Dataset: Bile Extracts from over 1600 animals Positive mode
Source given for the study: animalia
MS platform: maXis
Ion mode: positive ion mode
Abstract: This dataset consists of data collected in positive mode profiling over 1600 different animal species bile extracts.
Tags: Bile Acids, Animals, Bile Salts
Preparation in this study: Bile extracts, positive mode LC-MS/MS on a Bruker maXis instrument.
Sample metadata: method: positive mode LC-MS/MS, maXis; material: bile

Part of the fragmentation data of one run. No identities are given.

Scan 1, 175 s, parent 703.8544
#mz,INTENSITY
619.7972,0.21
619.3046,0.41
618.8028,0.57
545.7676,0.12
532.2722,0.12
531.7680,0.19
463.2422,0.12
462.2352,0.48
362.1613,0.18
358.2035,0.10
357.2137,0.37
316.1620,0.11
261.1227,0.43
234.1273,0.10
233.1279,1.00
211.1440,0.14
183.1479,0.23
171.1154,0.37
147.0760,0.49
143.1187,0.49
136.0748,0.10
130.0503,0.22

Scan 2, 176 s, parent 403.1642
#mz,INTENSITY
283.1075,0.17
268.0789,0.05
261.1414,0.05
260.1406,0.17
256.1124,0.05
255.1112,0.18
246.1227,0.06
225.1074,0.05
205.0959,0.11
189.0732,0.06
188.0700,1.00
187.0863,0.17
171.0741,0.09
160.0900,0.05
159.0927,0.41
156.0785,0.09
146.0578,0.17
132.0807,0.09
130.0672,0.13
129.0624,0.06
126.0544,0.11
110.0716,0.21

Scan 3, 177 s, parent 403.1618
#mz,INTENSITY
284.0983,0.04
283.1092,0.11
260.1358,0.05
255.1133,0.08
205.0965,0.15
189.0735,0.14
188.0708,1.00
187.0831,0.06
171.0762,0.08
170.0631,0.05
160.0920,0.05
159.0917,0.45
156.0770,0.04
147.0615,0.05
146.0601,0.25
144.0816,0.04
132.0822,0.09
130.0662,0.07
129.0668,0.05
126.0558,0.12
110.0723,0.05
104.1046,0.04

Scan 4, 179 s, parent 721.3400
#mz,INTENSITY
494.2252,0.22
493.2306,0.91
475.2125,0.28
396.1772,0.09
378.1681,0.15
346.1738,0.29
326.1738,0.10
263.1356,0.09
249.1113,0.52
246.1329,0.14
245.1276,0.78
245.0911,0.10
231.1075,0.10
229.1158,0.23
221.1315,0.13
218.1388,0.14
217.1326,1.00
201.1234,0.16
185.0954,0.09
183.1493,0.08
148.0593,0.11
120.0820,0.10

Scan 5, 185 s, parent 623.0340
#mz,INTENSITY
623.0319,0.89
558.0165,0.38
541.0103,0.11
540.0056,1.00
478.9902,0.04
477.9886,0.36
475.9954,0.26
457.9882,0.05
455.9890,0.18
415.9704,0.12
414.2309,0.08
413.9771,0.11
393.9710,0.25
373.9624,0.04
353.9507,0.05
351.9589,0.09
333.9491,0.04
331.9530,0.11
325.1791,0.04
291.9406,0.05
289.9401,0.06
212.1025,0.15

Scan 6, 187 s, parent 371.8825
#mz,INTENSITY
341.1843,0.13
340.1867,0.33
325.2197,0.36
319.0908,0.22
301.0871,0.12
256.1621,0.19
246.1817,0.32
243.1266,0.10
228.1707,0.10
228.1059,0.15
227.1013,0.85
227.0573,0.11
226.1540,0.64
215.1384,0.17
200.1147,0.11
199.1085,0.42
198.1151,0.11
181.1001,0.09
147.1115,0.18
130.0869,0.20
129.1013,1.00
110.0698,0.10

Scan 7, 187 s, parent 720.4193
#mz,INTENSITY
718.4286,0.27
718.3354,0.16
614.3452,0.23
525.3147,0.19
524.3218,0.65
509.2409,0.19
508.2416,0.82
497.2777,0.18
493.2328,0.20
425.2603,0.17
409.2758,0.16
362.1721,0.18
354.2121,0.22
314.1697,0.22
310.2075,0.30
261.1200,0.20
248.1220,0.55
213.1614,0.75
197.1283,0.79
185.1665,0.71
169.1333,1.00
147.0764,0.43

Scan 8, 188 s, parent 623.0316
#mz,INTENSITY
623.0317,1.00
558.0163,0.32
541.0114,0.14
540.0062,1.00
478.9872,0.05
477.9894,0.40
475.9960,0.24
457.9804,0.07
455.9845,0.19
415.9699,0.13
413.9796,0.16
393.9712,0.23
351.9608,0.11
331.9518,0.14
309.1990,0.05
308.1968,0.08
289.9446,0.06
269.9384,0.05
214.1264,0.09
213.1225,0.31
212.1025,0.10
209.1264,0.13

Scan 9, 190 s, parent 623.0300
#mz,INTENSITY
623.0327,1.00
558.0195,0.33
541.0111,0.12
540.0046,0.96
478.9838,0.06
477.9880,0.38
475.9909,0.20
457.9860,0.06
455.9867,0.20
415.9727,0.15
413.9806,0.13
393.9718,0.22
353.9538,0.05
351.9605,0.07
331.9502,0.11
309.1991,0.05
308.1949,0.09
289.9426,0.06
287.9480,0.06
214.1239,0.08
213.1234,0.24
209.1288,0.10

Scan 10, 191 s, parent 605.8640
#mz,INTENSITY
525.3209,0.20
524.3206,0.50
499.7855,0.09
496.3230,0.08
455.2616,0.07
425.2468,0.22
401.7251,0.09
395.2674,0.18
354.2137,0.30
310.2112,0.12
297.1966,0.07
296.1974,0.43
280.1369,0.13
279.1323,1.00
226.1190,0.27
213.1600,0.23
213.1231,0.65
198.1282,0.11
197.1284,0.61
185.1645,0.44
170.1378,0.07
169.1333,0.78

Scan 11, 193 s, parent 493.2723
#mz,INTENSITY
487.2303,0.12
480.2477,0.12
344.2372,0.14
343.2290,0.49
340.1916,0.24
318.1472,0.16
263.1435,0.23
261.1179,0.12
247.1818,0.14
246.1806,0.26
244.1583,0.19
227.1010,0.77
226.1527,1.00
226.1134,0.20
216.0964,0.14
205.0651,0.14
200.1045,0.14
199.1082,0.66
197.1290,0.13
183.1485,0.15
136.0771,0.19
129.0996,0.54

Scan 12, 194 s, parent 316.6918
#mz,INTENSITY
315.1333,1.00
300.1140,0.32
299.1038,0.24
288.1318,0.20
287.1450,0.26
283.1048,0.28
263.1379,0.23
259.1181,0.19
256.1064,0.53
255.1117,0.95
231.1215,0.24
228.1062,0.19
227.1167,0.19
224.1774,0.22
212.1402,0.29
209.0931,0.20
197.1641,0.28
195.1158,0.48
192.1017,0.23
129.1015,0.61
120.0803,0.77
110.0680,0.26

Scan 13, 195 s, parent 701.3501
#mz,INTENSITY
701.3520,0.18
486.2696,0.09
458.2716,0.09
435.2244,0.21
373.1848,0.11
365.1879,0.17
364.1849,0.98
346.1763,0.26
345.1909,0.13
339.1704,0.12
338.1704,0.65
267.1334,0.22
246.1313,0.09
245.1287,0.62
226.1180,0.13
218.1358,0.11
217.1322,0.80
210.1336,0.14
209.1281,1.00
197.1253,0.08
181.1325,0.62
153.1388,0.38

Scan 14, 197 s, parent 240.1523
#mz,INTENSITY
238.1296,0.06
235.1221,0.08
234.1246,0.41
224.1558,0.13
223.1555,0.73
223.0021,0.06
222.0038,0.12
221.0004,0.83
206.1295,0.08
205.1444,0.04
202.9900,0.06
190.1339,0.05
182.1307,0.04
179.1347,0.07
178.1325,0.77
166.0599,0.29
138.0654,0.09
122.0724,0.04
116.0703,0.14
111.0749,0.08
110.0715,1.00
95.0589,0.07

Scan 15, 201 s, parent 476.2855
#mz,INTENSITY
466.3041,0.27
428.2845,0.84
426.2416,0.44
425.2499,0.47
412.2473,0.31
369.2476,0.26
356.1843,0.25
355.2030,0.29
354.2127,0.36
353.2124,0.31
315.2020,0.47
313.1855,0.25
297.1877,0.43
279.1312,1.00
240.1378,0.28
226.1136,0.64
216.1326,0.42
213.1608,0.25
183.1519,0.37
169.1315,0.26
136.0733,0.39
129.1020,0.99

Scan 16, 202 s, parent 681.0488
#mz,INTENSITY
621.3736,0.13
619.2920,0.09
554.7667,0.09
525.3156,0.11
524.3185,0.32
425.2511,0.26
407.2383,0.11
356.1969,0.08
354.2129,0.24
310.2117,0.12
244.1285,0.11
233.1331,0.12
229.1528,0.53
226.1194,0.41
213.1604,0.58
198.1269,0.12
197.1272,0.55
186.1683,0.09
185.1635,0.99
170.1384,0.11
169.1325,1.00
129.1020,0.08

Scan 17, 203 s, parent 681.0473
#mz,INTENSITY
622.0269,0.16
619.3038,0.11
524.3153,0.27
496.3170,0.10
425.2489,0.29
355.2125,0.11
354.2148,0.24
310.2101,0.10
244.1285,0.30
240.1270,0.11
233.1300,0.15
229.1551,0.54
226.1164,0.33
213.1629,0.46
198.1294,0.13
197.1296,0.47
185.1634,1.00
183.1453,0.11
170.1346,0.12
169.1325,0.91
147.0791,0.11
129.1039,0.10

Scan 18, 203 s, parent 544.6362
#mz,INTENSITY
389.2174,0.21
354.2056,0.24
325.2321,0.29
276.1509,0.36
261.1585,0.45
255.1415,0.19
245.1287,0.25
233.1628,0.88
233.1269,0.30
227.1568,0.23
227.1031,0.45
226.1533,0.64
226.1286,0.38
226.0900,0.20
215.1372,0.19
199.1035,0.43
197.1285,0.25
183.1466,0.28
169.1322,0.35
129.1031,0.73
120.0814,1.00
115.0891,0.21

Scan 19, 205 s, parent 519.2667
#mz,INTENSITY
494.2353,0.32
476.2275,0.16
466.2420,0.16
458.1878,0.13
366.2118,0.12
365.1917,0.21
343.1628,0.19
316.1538,0.12
251.1530,0.44
244.0941,0.20
229.1532,0.17
229.1203,0.14
223.1556,0.27
218.0831,0.10
217.0838,1.00
199.0701,0.09
189.0862,0.76
187.1081,0.31
171.0752,0.51
145.0921,0.14
116.0711,0.12
110.0717,0.62

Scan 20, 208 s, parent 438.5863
#mz,INTENSITY
437.0668,0.15
326.1754,0.42
326.1483,0.21
301.1116,0.17
269.1246,0.13
258.1440,0.29
257.1147,0.14
245.1295,0.44
229.1121,0.19
228.1116,0.22
227.1044,0.82
217.1320,1.00
201.1194,0.20
199.1088,0.42
186.1249,0.41
171.1151,0.22
169.1082,0.15
164.0724,0.18
143.1131,0.14
129.0980,0.43
120.0805,0.34
116.0729,0.15

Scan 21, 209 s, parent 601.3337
#mz,INTENSITY
486.2699,0.15
459.2750,0.08
458.2759,0.30
441.2508,0.09
413.2499,0.09
387.2338,0.10
373.1854,0.33
346.1926,0.12
345.1907,0.64
302.1498,0.21
274.1549,0.15
262.1513,0.14
245.1273,0.53
233.1648,0.07
229.1543,0.08
227.1218,0.10
226.1189,0.64
218.1368,0.14
217.1323,1.00
197.1286,0.20
155.0809,0.17
120.0813,0.07

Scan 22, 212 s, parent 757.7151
#mz,INTENSITY
659.3315,0.10
589.3105,0.22
588.2990,0.57
415.2323,0.07
397.2211,0.07
345.1801,0.17
344.1797,1.00
341.1187,0.07
325.1882,0.14
324.1873,0.07
301.1212,0.11
297.1924,0.10
279.1343,0.07
268.1659,0.13
245.1269,0.21
228.1058,0.06
227.1102,0.27
217.1334,0.18
213.1093,0.12
212.1022,0.37
197.1286,0.10
184.1104,0.10

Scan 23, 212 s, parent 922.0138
#mz,INTENSITY
922.0147,1.00
919.5117,0.03
918.5071,0.03
677.9832,0.03
542.2617,0.03
493.2168,0.02
486.2774,0.04
396.2029,0.03
345.1966,0.04
343.1849,0.03
342.1795,0.03
341.1798,0.12
341.1223,0.03
313.1505,0.03
301.1176,0.10
301.0876,0.04
296.1565,0.03
255.1169,0.03
227.1024,0.03
226.1274,0.03
213.1197,0.07
212.1095,0.04

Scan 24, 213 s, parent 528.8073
#mz,INTENSITY
473.2450,0.06
460.2533,0.09
443.7510,0.06
439.2544,0.09
416.2832,0.13
411.2582,0.06
374.1639,0.06
335.2348,0.10
326.1709,0.48
317.2158,0.22
301.1189,0.06
245.1289,0.24
227.1016,0.52
218.1399,0.13
217.1331,1.00
204.1339,0.22
199.1061,0.09
171.1156,0.09
169.0972,0.07
143.1183,0.21
129.1026,0.10
120.0805,0.12

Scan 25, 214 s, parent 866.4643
#mz,INTENSITY
649.3667,0.06
648.3711,0.20
620.3774,0.05
544.2823,0.13
543.2742,0.53
536.2927,0.04
535.2795,0.13
526.2543,0.09
397.2300,0.05
396.2241,0.22
368.2203,0.04
351.2015,0.04
332.1755,0.04
326.1906,0.10
325.1870,0.50
298.1889,0.07
297.1895,0.27
280.1603,0.10
213.1101,0.09
212.1037,1.00
184.1071,0.16
167.0824,0.04

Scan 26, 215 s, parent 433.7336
#mz,INTENSITY
396.2239,0.10
371.2220,0.11
325.1858,0.17
297.1878,0.09
285.1217,0.09
283.1055,0.34
280.1669,0.13
256.1138,0.13
255.1100,0.22
228.1242,0.09
227.1225,0.08
227.1044,0.11
213.1028,0.15
212.1041,1.00
200.1424,0.13
197.1266,0.42
185.1230,0.09
184.1050,0.18
167.0795,0.19
148.0604,0.24
129.1010,0.11
129.0692,0.10

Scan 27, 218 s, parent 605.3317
#mz,INTENSITY
530.3444,0.14
367.2330,0.13
351.2035,0.13
349.1505,0.08
339.2376,0.11
310.2120,0.09
292.1294,0.38
275.1035,0.16
269.1677,0.08
268.1656,0.27
258.0749,0.08
245.1284,0.08
240.1707,0.11
228.1337,0.09
211.1453,0.15
185.1642,0.12
183.1498,0.14
181.0968,0.49
175.1180,0.15
155.0803,0.24
137.0794,0.10
136.0755,1.00

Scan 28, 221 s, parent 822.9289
#mz,INTENSITY
820.9327,0.08
770.3744,0.10
769.3872,0.14
614.3419,0.04
613.3408,0.11
507.2530,0.04
471.2512,0.04
421.2319,0.06
392.1814,0.04
360.1797,0.05
359.1721,0.24
358.1710,1.00
346.1749,0.05
341.1816,0.04
341.1449,0.18
326.1649,0.04
264.1407,0.05
263.1366,0.36
261.1218,0.06
245.1247,0.04
227.1186,0.06
226.1194,0.25

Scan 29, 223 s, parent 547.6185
#mz,INTENSITY
405.1779,0.11
379.1930,0.09
351.1995,0.20
341.1784,0.13
326.1706,0.20
299.1405,0.10
266.1118,0.13
264.1412,0.21
263.1385,1.00
261.1247,0.12
245.1293,0.12
217.1303,0.12
209.0929,0.10
197.1306,0.24
183.1500,0.10
181.0968,0.16
169.1332,0.48
166.0841,0.10
159.0885,0.12
136.0754,0.20
129.1030,0.29
120.0792,0.12

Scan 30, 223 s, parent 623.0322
#mz,INTENSITY
623.0342,0.95
559.0215,0.05
558.0179,0.36
541.0155,0.13
540.0073,1.00
478.9818,0.05
477.9890,0.36
475.9922,0.24
457.9844,0.06
455.9860,0.20
415.9656,0.11
413.9779,0.15
395.9619,0.04
393.9700,0.20
373.9619,0.05
353.9562,0.05
351.9600,0.08
333.9456,0.04
331.9536,0.12
290.9292,0.05
289.9416,0.07
287.9480,0.05
